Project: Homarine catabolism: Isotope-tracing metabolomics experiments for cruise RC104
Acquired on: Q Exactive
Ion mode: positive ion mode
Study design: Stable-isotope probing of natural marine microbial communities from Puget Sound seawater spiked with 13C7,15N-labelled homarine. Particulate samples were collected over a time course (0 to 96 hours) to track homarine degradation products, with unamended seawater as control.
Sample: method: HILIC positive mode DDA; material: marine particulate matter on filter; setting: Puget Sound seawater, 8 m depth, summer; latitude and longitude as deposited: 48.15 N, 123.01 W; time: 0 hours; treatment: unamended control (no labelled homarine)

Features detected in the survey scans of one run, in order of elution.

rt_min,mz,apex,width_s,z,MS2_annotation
10.47,721.0543,1.5e5,40,-,
10.47,551.0612,1.4e5,31,-,
10.47,285.0466,8.7e4,41,-,
10.47,183.9833,7.6e4,66,-,
10.47,391.0529,6.9e4,36,-,
10.47,723.0511,4.6e4,38,-,
10.49,187.1076,1.3e6,18,1,
10.49,85.0765,2.2e5,78,-,
10.49,552.0596,1.9e5,31,-,
10.49,336.0527,1.6e5,40,-,
10.49,342.0439,1.1e5,39,-,
10.49,213.0983,9.2e4,51,-,
10.49,166.9567,8.8e4,61,1,
10.49,181.0374,8.7e4,30,-,
10.51,179.0404,2.4e5,37,-,
10.51,554.0566,1.5e5,33,-,
10.51,207.9833,7.6e4,65,1,
10.51,556.0536,7.4e4,24,-,
10.51,219.9599,6.3e4,61,-,
10.54,217.9628,4.9e4,54,-,
10.56,874.0730,6.3e4,25,-,
10.56,283.0496,5.4e4,43,-,
10.58,195.0104,7.5e4,62,-,
10.61,198.0039,9.4e4,74,-,
10.61,300.1648,4.8e4,16,-,
10.63,272.1336,3.0e5,18,1,
10.63,195.0763,1.6e5,18,1,
10.63,255.1071,9.2e4,16,1,C9H19O8+
10.70,170.9935,1.1e5,50,-,
10.70,204.1229,7.0e4,26,-,C9H18NO4+
10.72,122.0965,5.7e5,340,-,
10.72,172.9907,9.0e4,47,-,
10.72,181.9861,7.3e4,61,-,
10.74,329.1339,5.2e4,26,1,
10.77,90.0554,1.1e5,21,-,
10.79,209.9870,7.8e4,66,-,
10.81,198.0104,3.0e5,67,1,
10.81,114.5585,9.8e4,333,-,
10.83,194.0096,5.6e5,72,-,
10.83,196.0067,4.5e5,71,-,
10.86,176.1280,1.1e6,18,1,C8H18NO3+
10.86,190.1072,2.9e5,29,1,C8H16NO4+
10.86,156.0323,1.2e5,47,-,
10.86,289.1390,1.2e5,15,-,
10.90,247.0575,3.0e5,28,1,
10.92,211.9841,5.1e4,66,-,
10.92,98.9845,4.5e4,28,-,
10.95,164.0916,6.3e4,21,-,
10.95,101.1077,4.5e4,75,-,C5H13N2+
10.97,192.1229,2.2e5,18,1,
11.00,159.0763,1.5e6,17,1,
11.00,162.0760,2.6e5,28,-,
11.02,115.9576,4.9e4,48,-,
11.04,174.0872,9.1e4,22,-,
11.04,168.9605,4.9e4,60,-,
11.07,156.9839,2.3e5,64,-,
11.09,252.1437,9.4e6,18,1,C10H22NO6+
11.09,347.1444,1.4e5,24,-,Porphyra-334; C14H22N2O8 [M+H]+
11.09,159.0169,1.2e5,51,1,
11.09,104.1073,1.0e5,21,-,
11.09,158.9809,7.9e4,54,-,
11.11,182.0328,9.2e5,68,1,
11.11,111.0919,3.4e5,75,1,
11.11,176.0916,3.0e5,26,-,C7H14NO4+
11.11,183.0337,1.1e5,53,-,
11.18,141.0063,3.3e5,51,1,
11.18,289.9291,8.2e4,35,1,
11.18,287.9320,5.3e4,36,1,
11.18,217.1181,4.8e4,17,-,
11.21,82.0143,1.4e5,21,-,
11.25,117.0548,3.2e5,15,1,
11.25,198.9968,8.3e4,10,1,
11.25,220.1177,5.0e4,22,-,
11.27,179.0734,4.3e6,17,1,C7H14O3S [M+H]+
11.27,166.0460,4.5e5,14,-,
11.27,153.0900,6.0e4,5,-,
11.30,120.0656,1.0e5,26,-,
11.34,245.1129,2.2e6,17,1,C10H17N2O5+
11.37,193.0528,1.8e5,26,1,C7H13O4S+
11.37,90.0918,6.5e4,48,-,
11.39,164.0667,5.3e6,206,1,
11.44,132.0767,1.2e6,15,1,
11.44,90.0554,4.1e5,17,1,
11.44,62.0607,2.1e5,215,-,
11.44,199.0413,9.7e4,194,-,
11.44,206.1022,8.9e4,25,1,C8H16NO5+
11.44,165.0639,5.8e4,118,-,
11.46,258.1098,1.3e6,15,1,C8H21NO6P+
11.46,166.0643,8.1e5,205,-,
11.46,303.1183,5.6e4,19,-,C12H19N2O7+
11.48,159.0763,1.2e6,17,1,5-hydroxyectoine; C6H10N2O3 [M+H]+
11.48,209.0477,8.3e5,24,-,
11.48,126.0219,4.4e5,22,-,
11.48,230.0442,5.2e4,24,1,
11.53,95.0442,1.4e5,62,-,
11.53,130.0470,1.2e5,24,-,
11.53,148.0425,4.5e4,17,-,
11.60,165.0676,7.0e5,206,-,
11.60,202.1072,5.1e4,21,1,C9H16NO4+
11.60,167.0676,4.8e4,209,-,
11.62,210.0510,5.5e4,24,-,
11.65,204.1229,5.5e4,22,-,C9H18NO4+
11.67,94.5459,1.4e5,454,-,
11.69,125.0445,6.1e4,202,-,
11.72,333.1288,1.3e6,20,1,
11.72,124.0376,5.8e4,204,-,
11.72,156.9905,4.6e4,117,-,
11.74,82.0143,2.3e5,201,-,
11.74,239.0211,1.1e5,194,-,
11.74,94.5471,8.7e4,564,-,
11.77,147.0762,6.9e5,18,1,Glutamine; C5H10N2O3 [M+H]+
11.77,181.0307,5.8e5,192,-,
11.77,130.0498,4.5e5,18,-,
11.77,225.0204,9.9e4,194,-,
11.77,120.0656,9.6e4,20,-,
11.79,84.0449,8.1e4,18,-,
11.81,241.0187,5.2e4,192,-,
11.84,183.0283,1.6e5,192,-,
11.84,269.0102,5.7e4,192,1,
11.86,146.0923,4.6e4,18,-,
11.88,116.0021,5.9e4,65,-,
11.88,132.1019,4.8e4,20,-,
11.93,312.9999,1.7e5,194,-,
11.93,314.9974,5.1e4,192,-,
12.05,90.0554,1.3e5,16,-,
12.08,166.0460,5.3e5,48,-,
12.10,133.0608,4.4e4,23,-,
12.12,86.0605,8.7e4,19,1,
12.12,87.0446,6.2e4,16,-,
12.29,216.0630,1.6e5,17,1,
12.29,175.0712,1.3e5,20,-,
12.32,76.0399,8.2e4,20,-,
12.32,106.0501,4.4e4,21,-,
12.34,148.0602,3.1e6,24,1,glutamic acid; C5H9NO4 [M+H]+
12.34,130.0498,6.4e5,22,1,
12.34,102.0553,1.2e5,22,-,
12.34,211.0562,9.1e4,24,1,
12.34,233.0380,5.0e4,25,-,
12.36,84.0449,3.9e5,22,1,
12.36,252.0826,9.7e4,22,1,
12.43,261.1078,5.3e4,15,-,
12.45,336.0954,6.2e4,20,1,
12.53,176.1028,6.1e4,17,-,Citrulline; C6H13N3O3 [M+H]+
12.55,162.0760,5.3e4,21,-,
12.55,143.0107,4.4e4,205,-,
12.64,185.0766,5.8e4,35,-,
12.76,184.0732,1.1e6,34,-,C5H15NO4P [M]+
12.90,166.0460,5.4e5,62,-,
12.90,134.0447,7.7e4,27,-,
12.92,434.1865,5.9e4,17,-,C15H32NO13+
13.35,166.0460,5.2e5,31,-,
13.59,139.0177,1.8e6,212,-,
13.71,231.9827,8.5e4,191,-,
13.73,116.0021,7.0e4,137,-,
13.78,166.0460,5.0e5,32,-,
13.78,102.0341,9.1e4,236,-,
13.78,237.9871,7.7e4,191,-,
13.83,259.1472,2.0e5,101,1,
13.88,155.9817,1.3e5,192,-,
13.88,95.0495,5.2e4,20,-,
13.95,318.1117,6.6e4,197,1,
13.95,195.9743,5.5e4,99,-,
14.00,197.0083,2.6e5,192,1,
14.02,221.0231,4.7e4,191,-,
14.14,122.0064,1.8e5,192,1,
14.31,140.0211,7.7e4,206,-,
14.36,339.2638,5.2e4,201,-,
14.36,120.9724,4.5e4,127,-,
14.48,224.9788,9.2e4,9,1,
14.48,348.9667,4.9e4,12,1,
14.50,194.0844,4.5e4,29,-,
14.53,95.0495,4.8e4,19,-,
14.62,204.9947,1.2e5,10,-,
14.67,245.0242,1.8e5,35,-,
14.72,352.9281,5.3e4,26,-,
14.74,221.0074,4.0e5,34,1,
14.74,580.9192,2.9e5,21,-,
14.74,95.0442,1.7e5,316,-,
14.74,481.9029,1.3e5,21,-,
14.74,333.9681,1.3e5,25,1,
14.74,111.0393,7.4e4,38,-,
14.74,596.8967,7.3e4,21,-,
14.74,232.9907,6.2e4,16,-,
14.75,133.0277,7.0e6,19,1,
14.75,363.0151,1.0e6,15,-,
14.75,593.0029,7.1e5,15,1,
14.75,478.0090,5.9e5,15,1,
14.75,707.9967,3.7e5,15,1,
14.75,366.9090,2.1e5,21,-,
14.75,822.9906,1.5e5,15,1,
14.75,137.9830,1.4e5,28,-,
14.75,365.0110,1.3e5,14,-,
14.75,582.9151,9.3e4,21,1,
14.75,407.9355,6.3e4,22,-,
14.78,248.0213,3.9e6,18,1,
14.78,244.0234,1.7e6,35,1,
14.78,202.9969,1.2e6,35,1,
14.78,465.9253,7.7e5,21,1,
14.78,276.9642,7.6e5,28,1,
14.78,230.9949,7.3e5,18,-,
